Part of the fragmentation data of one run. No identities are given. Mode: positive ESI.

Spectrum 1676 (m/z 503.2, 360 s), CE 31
**TALL** 261.0 390.9
**MEDIUM** 153.1 217.1 239.0 262.0 278.9 459.1
**SHORT** 221.2 278.2 392.0

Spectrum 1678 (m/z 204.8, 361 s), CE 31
**TALL** 161.1 179.0
**MEDIUM** 160.2 173.0 176.9 186.1 187.1
**SHORT** 100.0 145.1 149.1 158.0 159.1 162.1 163.1 170.1 172.0

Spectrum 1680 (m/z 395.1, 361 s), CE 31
**TALL** 153.2 264.8
**SHORT** 152.3 264.1

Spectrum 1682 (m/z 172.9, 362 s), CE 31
**TALL** 141.1

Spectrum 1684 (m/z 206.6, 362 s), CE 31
**TALL** 161.0 161.9 163.0 173.9 175.0 177.1 179.0 189.0 195.0
**MEDIUM** 97.0 123.0 133.2 147.0 149.1 150.4 151.2 160.1 164.2 165.2 178.2 188.2 190.1 191.0 192.0 193.1
**SHORT** 105.2 148.2 180.0

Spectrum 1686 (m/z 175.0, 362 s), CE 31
**TALL** 143.0

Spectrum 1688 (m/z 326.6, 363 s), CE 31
**TALL** 294.8
**MEDIUM** 312.6
**SHORT** 312.0

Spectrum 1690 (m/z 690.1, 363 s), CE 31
**TALL** 321.4 383.7 530.8 535.0 545.5 548.7 559.2 581.0 604.7 616.7 617.4 629.5 643.0 643.8 644.6 645.4 654.8 656.9 657.6 658.8 659.6 667.8 669.0 670.6 671.4 672.7
**MEDIUM** 388.5 674.4

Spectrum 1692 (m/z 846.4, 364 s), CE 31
**TALL** 547.5 549.5 573.6 575.6 601.5 829.6
**MEDIUM** 575.0 811.8 829.0
**SHORT** 319.3 577.4 603.6

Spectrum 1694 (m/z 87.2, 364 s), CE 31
**TALL** 55.1 69.2
**MEDIUM** 57.1

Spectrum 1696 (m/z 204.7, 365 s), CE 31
**TALL** 161.0 179.1 187.1
**MEDIUM** 160.1 170.0 172.0 173.1 177.1 186.0
**SHORT** 126.2 149.2 158.2 159.0 162.1 169.3 174.3 176.1 188.1

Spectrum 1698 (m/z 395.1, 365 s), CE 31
**TALL** 153.0 264.9 348.9 362.9 364.9 380.6
**MEDIUM** 152.1 263.7 264.3 334.8 348.3 349.8 351.0 362.0 363.9 376.2 377.2 381.5 382.3
**SHORT** 237.1 239.0 316.9 320.1 335.9 359.4 367.0 378.9 383.3

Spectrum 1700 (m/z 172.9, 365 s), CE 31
**TALL** 141.0

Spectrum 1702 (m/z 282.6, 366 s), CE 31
**TALL** 237.0 249.9 251.0 264.1 265.1
**MEDIUM** 153.1 177.0 209.2 210.6 220.0 223.1 225.1 233.2 235.0 236.0 238.1 239.1 247.2 253.1 255.1 266.1 267.0 267.9 268.8
**SHORT** 171.2 207.0 211.3 219.0

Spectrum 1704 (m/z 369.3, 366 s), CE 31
**TALL** 135.1 147.2 149.2 161.2 175.3 189.2 201.1 203.2 215.2 217.3 219.2 229.3 233.2 243.3 247.2 257.3 259.3 273.2 287.3
**MEDIUM** 133.2 163.2 179.2 205.3 245.3 285.3 299.3 313.2 337.0

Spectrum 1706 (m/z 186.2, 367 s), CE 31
**TALL** 110.1 123.1 153.0 154.0 167.1 168.3 169.1
**MEDIUM** 111.1 126.1 139.2 140.1 141.1 142.0 143.1 149.1 151.1 155.1 157.1
**SHORT** 125.1 127.1 150.3 156.1 158.1 159.1 170.1

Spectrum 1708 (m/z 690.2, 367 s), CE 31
**TALL** 321.2 545.3 579.7 643.5 645.4 657.2 658.3 659.4 666.5 670.9 671.7 672.6 674.9 690.5
**MEDIUM** 423.3 488.9 547.5 558.1 603.5 604.9 612.8 615.2 616.8 639.8 640.6 644.5 665.6 676.0

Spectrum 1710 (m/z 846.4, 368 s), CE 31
**TALL** 547.4 549.5 573.5 575.4 601.5 829.5
**MEDIUM** 811.6
**SHORT** 313.3 319.4 577.4

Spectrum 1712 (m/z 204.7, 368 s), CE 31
**TALL** 161.0 179.0 186.1 187.1
**MEDIUM** 159.0 160.0 169.0 170.1 172.0 173.0
**SHORT** 96.2 109.1 149.2 154.2 158.1 162.0 163.1 168.2 175.1 177.1 188.1 189.2 190.0

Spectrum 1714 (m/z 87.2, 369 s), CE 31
**TALL** 55.1 69.2
**MEDIUM** 57.2
**SHORT** 87.3

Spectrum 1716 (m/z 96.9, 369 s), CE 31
**TALL** 69.1 96.9
**MEDIUM** 67.0 79.4

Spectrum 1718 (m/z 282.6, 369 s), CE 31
**TALL** 153.1 177.0 223.0 236.1 237.0 239.1 249.8 251.0 253.0 264.4 265.2
**MEDIUM** 135.3 207.1 209.3 210.2 211.1 219.1 220.0 221.0 225.1 238.0 247.4 253.9 255.0 263.4 266.1 268.0 269.0

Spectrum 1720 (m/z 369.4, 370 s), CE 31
**TALL** 135.1 147.2 149.2 161.2 163.2 175.2 189.2 201.2 203.2 215.2 217.3 219.2 229.3 233.2 243.2 257.2 259.2 273.3 287.3
**MEDIUM** 119.2 121.2 133.2 187.2 205.2 245.3 247.4 285.3 313.2

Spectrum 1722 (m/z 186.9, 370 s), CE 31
**TALL** 143.1 155.0 168.1 169.1
**MEDIUM** 111.2 123.0 126.1 127.2 129.2 140.3 141.1 142.1 151.2 154.1 157.1 159.0 170.1 187.0
**SHORT** 110.2 113.1 116.1 137.2 144.1 145.1 153.1 158.1 171.1 173.0

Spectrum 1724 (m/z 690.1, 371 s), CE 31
**TALL** 629.3 630.7 643.9 657.5 660.9 671.6
**MEDIUM** 321.3 543.7 602.6 604.4 609.0 611.4 625.8 632.3 638.4 644.9 645.7 653.3 654.1 656.2 656.8 662.8 670.4 672.5 673.6 676.3 686.9 689.7

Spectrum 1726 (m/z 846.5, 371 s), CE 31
**TALL** 547.4 549.5 573.5 575.5 601.5 829.6
**MEDIUM** 811.8
**SHORT** 313.3 603.6

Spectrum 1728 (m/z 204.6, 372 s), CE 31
**TALL** 161.0 179.1 186.2 187.1
**MEDIUM** 160.1 170.1 172.0 173.0
**SHORT** 145.2 149.1 154.2 158.0 159.1 169.1 176.0 177.0 188.0

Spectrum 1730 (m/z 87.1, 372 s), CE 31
**TALL** 55.2 69.1
**MEDIUM** 57.0
**SHORT** 87.2

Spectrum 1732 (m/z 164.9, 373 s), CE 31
**TALL** 133.1
**MEDIUM** 132.1

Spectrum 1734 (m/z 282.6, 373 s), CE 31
**TALL** 153.1 223.0 237.0 239.0 250.0 251.0 253.1 254.9 264.1 265.2
**MEDIUM** 176.9 207.0 209.1 210.1 211.1 219.1 220.0 225.0 236.2 238.0 241.0 247.0 251.9 254.0 263.1 266.9 267.9 268.9

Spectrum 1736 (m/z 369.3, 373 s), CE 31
**TALL** 135.2 147.1 149.3 161.1 163.2 175.2 189.2 203.3 215.2 217.3 219.3 229.2 233.3 243.2 245.3 247.2 257.2 259.3 273.3 285.3 287.3 313.3
**MEDIUM** 121.1 133.2 179.1 201.3 205.3 271.3

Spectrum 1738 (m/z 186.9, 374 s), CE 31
**TALL** 143.1 155.1 168.2 169.0
**MEDIUM** 111.2 123.2 126.1 127.1 129.1 140.2 141.0 142.0 144.1 151.1 154.0 157.1 159.0 170.0
**SHORT** 110.3 116.2 137.2 139.1 145.0 150.0 153.3 158.1 171.0 186.8

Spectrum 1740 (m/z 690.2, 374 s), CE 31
**TALL** 611.5 628.8 630.9 641.7 643.3 644.6 647.2 657.6 660.6 670.5 671.6 673.6
**MEDIUM** 320.4 427.3 518.3 533.5 545.2 613.2 617.9 627.2 632.5 654.9 658.7 659.9 661.4 666.9 672.4 679.6

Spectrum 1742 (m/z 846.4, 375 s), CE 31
**TALL** 547.5 549.4 573.5 575.5 601.5 829.6
**MEDIUM** 811.6
**SHORT** 313.3 577.5

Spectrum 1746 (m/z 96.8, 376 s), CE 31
**TALL** 55.1 69.1 79.0
**MEDIUM** 68.0

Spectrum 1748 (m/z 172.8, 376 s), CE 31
**TALL** 141.1
**SHORT** 140.1

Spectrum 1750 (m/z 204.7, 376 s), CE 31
**TALL** 161.0 172.0 178.9 186.1 187.1
**MEDIUM** 158.1 159.1 160.1 170.0 173.1 174.0 175.0 176.0 177.0
**SHORT** 126.1 149.1 154.3 157.1 162.0 163.1 169.1 185.3 189.1 189.9 195.0

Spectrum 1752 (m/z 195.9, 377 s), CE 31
**TALL** 164.0

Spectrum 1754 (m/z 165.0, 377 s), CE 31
**TALL** 132.0 133.0
**MEDIUM** 118.0 134.0

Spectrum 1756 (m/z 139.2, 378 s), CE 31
**TALL** 107.0 121.1
**MEDIUM** 125.0 139.1

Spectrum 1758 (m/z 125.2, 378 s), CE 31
**TALL** 107.0
**MEDIUM** 93.1 125.1

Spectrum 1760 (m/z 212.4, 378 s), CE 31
**TALL** 166.0 180.0 181.0 182.1 194.2 195.0
**MEDIUM** 149.2 150.2 152.2 153.3 167.0 168.1 169.0 170.2 177.2 183.0 184.1 185.1 193.4 196.2 197.0 198.9
**SHORT** 139.2 142.1 146.0 151.4 155.0 198.1

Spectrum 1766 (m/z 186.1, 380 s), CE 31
**TALL** 110.1 126.1 153.9 157.1 167.1 168.1 169.0
**MEDIUM** 111.1 123.2 125.1 139.1 140.1 141.0 142.0 143.1 149.2 151.2 153.0 154.9 156.1 158.1 159.0 170.0
**SHORT** 128.1 129.2 138.2 144.1 150.3

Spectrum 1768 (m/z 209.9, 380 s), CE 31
**TALL** 177.9
**MEDIUM** 139.2 163.1 164.0 167.1 180.0 182.0 191.1 192.0
**SHORT** 165.0 166.2 179.1 181.1

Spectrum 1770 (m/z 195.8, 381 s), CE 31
**TALL** 164.1

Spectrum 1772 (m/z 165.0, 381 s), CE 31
**TALL** 132.0 133.0 134.0
**MEDIUM** 118.0
**SHORT** 135.0 150.0

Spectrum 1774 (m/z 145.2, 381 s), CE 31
**TALL** 85.1 99.1 127.0
**SHORT** 98.2 101.1

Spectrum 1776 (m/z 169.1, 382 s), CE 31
**TALL** 137.0 141.1 150.3 151.1
**MEDIUM** 107.1 109.1 123.1 140.1 152.1
**SHORT** 95.1 125.1 126.1 131.9 133.2 136.2 155.0

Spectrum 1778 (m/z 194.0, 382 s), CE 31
**TALL** 149.0 161.9
**MEDIUM** 147.0 148.1 150.1 161.2 165.0 166.1 175.0 176.1
**SHORT** 121.0 135.1 151.0 152.1 163.1 164.0 177.1 179.3 180.0

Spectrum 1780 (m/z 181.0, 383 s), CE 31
**TALL** 133.2 134.2 149.0
**MEDIUM** 135.1 163.1
**SHORT** 105.1 132.3 152.1 162.0

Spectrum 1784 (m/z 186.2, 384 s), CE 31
**TALL** 110.1 153.9 167.1 168.2 169.0
**MEDIUM** 111.1 123.2 126.2 139.1 140.1 141.1 142.1 143.0 149.0 155.0 157.1 158.1 170.0 171.7
**SHORT** 104.1 125.0 127.2 138.3 144.1 145.2 151.1 156.1 159.0

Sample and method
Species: Rattus norvegicus
Mass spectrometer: Thermo Q Exactive Orbitrap
Material: brain tissue
Method: positive mode, reversed phase C18-PFP
Sample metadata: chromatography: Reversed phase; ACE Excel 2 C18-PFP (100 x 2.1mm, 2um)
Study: Cocaine administration and withdrawal
Repository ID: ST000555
